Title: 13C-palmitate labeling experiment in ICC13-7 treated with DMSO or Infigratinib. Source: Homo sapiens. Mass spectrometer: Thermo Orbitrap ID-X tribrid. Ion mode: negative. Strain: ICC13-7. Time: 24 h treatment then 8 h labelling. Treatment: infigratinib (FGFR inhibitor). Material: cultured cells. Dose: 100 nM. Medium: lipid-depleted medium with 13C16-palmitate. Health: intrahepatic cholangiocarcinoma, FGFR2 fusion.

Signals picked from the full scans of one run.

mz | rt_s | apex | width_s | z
176.043 | 344 | 2.1e5 | 16 | -
168.025 | 344 | 1.2e5 | 12 | -
237.055 | 344 | 9.3e4 | 57 | -
143.057 | 344 | 6.1e5 | 8 | -
184.020 | 346 | 1.0e5 | 15 | -
115.040 | 347 | 1.1e6 | 21 | -
115.040 | 348 | 1.7e6 | 9 | -
131.071 | 348 | 2.5e5 | 9 | -
194.906 | 348 | 1.5e5 | 7 | -
121.029 | 348 | 8.2e4 | 20 | -
116.928 | 349 | 1.3e6 | 7 | -
134.895 | 349 | 4.5e5 | 13 | -
117.929 | 349 | 2.5e5 | 18 | -
177.040 | 349 | 1.3e5 | 20 | -
197.028 | 349 | 1.1e5 | 19 | -
147.066 | 349 | 9.8e4 | 11 | -
144.030 | 349 | 9.4e4 | 16 | 1
189.034 | 350 | 3.3e5 | 25 | -
134.061 | 350 | 2.8e5 | 13 | 1
136.068 | 350 | 2.0e5 | 11 | -
141.924 | 350 | 1.3e5 | 15 | -
143.108 | 350 | 1.2e5 | 29 | -
116.929 | 351 | 1.0e6 | 6 | -
140.986 | 351 | 5.8e5 | 9 | -
184.020 | 351 | 1.1e5 | 10 | 2
212.075 | 353 | 1.1e6 | 31 | 1
103.040 | 353 | 4.6e5 | 9 | -
87.009 | 353 | 1.5e5 | 20 | -
194.906 | 353 | 1.2e5 | 4 | -
160.062 | 353 | 1.1e5 | 7 | -
218.099 | 353 | 8.2e4 | 9 | -
140.986 | 353 | 1.4e6 | 11 | 1
115.040 | 353 | 1.3e6 | 10 | -
143.057 | 353 | 1.0e6 | 9 | -
122.976 | 353 | 3.3e5 | 7 | -
175.045 | 355 | 1.4e5 | 7 | -
403.120 | 355 | 1.3e5 | 53 | -
152.002 | 355 | 1.2e5 | 7 | -
196.029 | 355 | 8.6e4 | 26 | -
141.924 | 356 | 1.1e5 | 31 | -
437.214 | 357 | 3.4e5 | 14 | 1
318.029 | 357 | 2.5e5 | 18 | 1
157.077 | 357 | 1.8e5 | 4 | 1
132.012 | 357 | 1.8e5 | 11 | 1
240.085 | 357 | 9.4e4 | 16 | -
421.130 | 357 | 8.7e4 | 55 | -
116.928 | 358 | 7.6e5 | 9 | -
160.062 | 358 | 1.3e5 | 18 | -
144.067 | 358 | 9.9e4 | 5 | -
167.035 | 358 | 8.3e4 | 7 | -
140.986 | 359 | 1.7e6 | 9 | -
212.075 | 359 | 1.1e6 | 11 | 1
88.040 | 359 | 5.9e5 | 16 | 1
132.012 | 359 | 3.2e5 | 7 | 1
122.976 | 359 | 3.0e5 | 20 | -
281.099 | 359 | 2.8e5 | 20 | 1
176.043 | 359 | 1.8e5 | 5 | -
394.194 | 359 | 1.2e5 | 20 | -
184.020 | 359 | 1.2e5 | 11 | 2
114.936 | 359 | 1.1e5 | 5 | -
116.930 | 359 | 1.0e5 | 7 | -
146.082 | 359 | 9.8e4 | 12 | -
147.066 | 359 | 8.4e4 | 7 | -
175.043 | 360 | 1.3e6 | 11 | -
178.051 | 360 | 1.1e6 | 5 | -
115.040 | 360 | 5.9e5 | 16 | -
157.077 | 360 | 3.4e5 | 9 | 1
103.040 | 360 | 2.5e5 | 8 | -
131.071 | 360 | 1.8e5 | 6 | -
289.102 | 362 | 8.6e5 | 11 | 1
132.012 | 362 | 5.3e5 | 7 | 1
333.091 | 362 | 3.9e5 | 14 | 1
189.034 | 362 | 3.0e5 | 9 | -
115.004 | 362 | 1.2e5 | 7 | -
181.061 | 362 | 1.1e5 | 7 | -
208.069 | 362 | 1.0e5 | 53 | -
152.002 | 362 | 2.8e5 | 7 | 1
167.035 | 362 | 1.4e5 | 11 | -
194.906 | 362 | 9.4e4 | 9 | -
103.040 | 364 | 5.0e5 | 18 | -
115.040 | 365 | 3.5e5 | 7 | -
179.054 | 365 | 2.5e5 | 5 | -
143.058 | 365 | 2.5e5 | 5 | -
132.012 | 366 | 9.2e5 | 9 | -
152.002 | 366 | 3.4e5 | 7 | 1
144.067 | 366 | 2.3e5 | 11 | 1
166.018 | 366 | 2.0e5 | 25 | -
181.051 | 366 | 8.2e4 | 14 | 1
175.043 | 367 | 1.1e6 | 3 | 1
132.012 | 367 | 8.2e5 | 5 | -
116.928 | 367 | 6.2e5 | 9 | -
103.040 | 367 | 2.3e5 | 9 | -
130.051 | 367 | 1.4e5 | 6 | -
143.057 | 368 | 1.6e6 | 18 | -
132.012 | 368 | 1.1e6 | 5 | -
212.075 | 368 | 9.2e5 | 9 | -
117.929 | 368 | 2.0e5 | 27 | -
115.076 | 368 | 1.2e5 | 30 | -
180.058 | 369 | 1.5e6 | 7 | 1
140.986 | 369 | 1.5e6 | 18 | -
134.895 | 369 | 4.3e5 | 16 | -
130.051 | 369 | 3.1e5 | 18 | -
189.034 | 369 | 3.0e5 | 5 | 1
176.047 | 369 | 2.7e5 | 35 | 1
194.906 | 369 | 1.2e5 | 18 | -
136.892 | 369 | 1.2e5 | 23 | -
136.020 | 371 | 1.1e5 | 10 | -
114.936 | 371 | 1.1e5 | 33 | -
287.122 | 371 | 9.9e4 | 34 | -
96.977 | 371 | 9.7e4 | 26 | -
136.020 | 371 | 1.1e5 | 7 | -
140.986 | 373 | 8.8e5 | 9 | -
189.034 | 373 | 3.1e5 | 14 | 1
194.049 | 373 | 3.0e5 | 3 | -
152.002 | 373 | 2.7e5 | 7 | -
116.930 | 373 | 9.3e4 | 9 | -
175.043 | 374 | 9.0e5 | 6 | -
178.051 | 374 | 6.2e5 | 5 | 1
180.058 | 374 | 4.2e5 | 5 | 1
140.987 | 374 | 2.3e5 | 5 | -
115.040 | 374 | 1.5e5 | 8 | -
134.895 | 374 | 1.2e5 | 8 | -
142.037 | 374 | 8.1e4 | 7 | -
143.057 | 375 | 1.3e6 | 13 | 1
459.146 | 375 | 1.2e5 | 47 | 1
132.012 | 376 | 1.7e6 | 7 | 1
180.058 | 376 | 1.2e6 | 6 | 1
142.036 | 376 | 1.4e5 | 16 | -
76.970 | 378 | 1.4e6 | 7 | -
215.090 | 378 | 2.1e5 | 33 | -
495.167 | 378 | 1.9e5 | 45 | 1
184.020 | 378 | 1.6e5 | 16 | -
94.981 | 378 | 1.2e5 | 10 | -
143.108 | 378 | 9.2e4 | 19 | -
122.976 | 379 | 2.3e5 | 10 | -
180.058 | 380 | 8.8e5 | 7 | 1
194.049 | 380 | 7.0e5 | 7 | 1
152.002 | 380 | 3.5e5 | 5 | 1
193.054 | 380 | 3.4e5 | 19 | -
103.040 | 380 | 3.1e5 | 6 | -
130.051 | 380 | 2.7e5 | 12 | -
231.045 | 380 | 1.6e5 | 117 | -
140.986 | 381 | 5.8e5 | 12 | -
89.024 | 383 | 1.5e6 | 19 | -
180.058 | 383 | 8.6e5 | 3 | 1
243.081 | 383 | 8.4e5 | 10 | 1
134.895 | 383 | 3.9e5 | 10 | -
124.991 | 383 | 3.4e5 | 5 | -
196.073 | 383 | 1.4e5 | 3 | -
213.078 | 383 | 1.2e5 | 28 | -
175.043 | 383 | 8.6e5 | 5 | 1
152.002 | 383 | 4.4e5 | 7 | 1
178.051 | 383 | 3.6e5 | 10 | -
178.051 | 385 | 1.1e6 | 9 | 1
117.056 | 385 | 2.7e5 | 6 | 1
103.040 | 385 | 2.4e5 | 6 | -
136.020 | 385 | 1.8e5 | 21 | -
196.073 | 385 | 1.6e5 | 4 | -
251.071 | 385 | 1.1e5 | 28 | -
76.970 | 387 | 1.6e6 | 26 | -
178.051 | 387 | 8.9e5 | 7 | 1
228.127 | 387 | 2.7e5 | 12 | -
122.976 | 387 | 2.1e5 | 9 | 1
307.112 | 387 | 1.4e5 | 12 | -
124.991 | 390 | 1.5e6 | 5 | -
180.058 | 390 | 5.5e5 | 7 | -
140.986 | 390 | 3.5e5 | 18 | -
134.895 | 390 | 3.1e5 | 16 | -
189.034 | 390 | 2.8e5 | 9 | -
103.040 | 390 | 2.7e5 | 12 | -
331.148 | 390 | 1.5e5 | 35 | -
301.057 | 390 | 1.4e5 | 12 | -
175.043 | 390 | 1.1e6 | 3 | -
130.051 | 390 | 2.8e5 | 9 | -
140.986 | 390 | 9.9e4 | 9 | -
181.051 | 392 | 9.3e4 | 21 | -
175.043 | 393 | 1.1e6 | 3 | -
124.991 | 393 | 8.6e5 | 7 | 1
178.051 | 393 | 2.5e5 | 6 | -
132.012 | 394 | 1.5e6 | 7 | -
180.058 | 394 | 4.1e5 | 7 | -
189.034 | 394 | 2.3e5 | 19 | -
255.233 | 394 | 1.8e5 | 70 | -
344.102 | 394 | 1.7e5 | 14 | 1
117.929 | 394 | 1.7e5 | 9 | -
152.002 | 394 | 1.6e5 | 7 | -
79.957 | 394 | 1.1e5 | 19 | -
175.043 | 395 | 1.1e6 | 5 | -
132.012 | 395 | 1.0e6 | 9 | 1
134.895 | 395 | 9.4e4 | 6 | -
122.976 | 397 | 1.8e5 | 19 | -
143.108 | 397 | 8.4e4 | 14 | 1
116.929 | 397 | 1.4e6 | 7 | -
132.013 | 397 | 9.3e5 | 5 | 1
178.051 | 397 | 5.1e5 | 5 | 1
130.051 | 397 | 3.0e5 | 7 | -
168.067 | 397 | 1.7e5 | 16 | -
136.020 | 397 | 1.2e5 | 12 | -
181.051 | 397 | 1.1e5 | 5 | -
237.091 | 399 | 1.4e6 | 7 | -
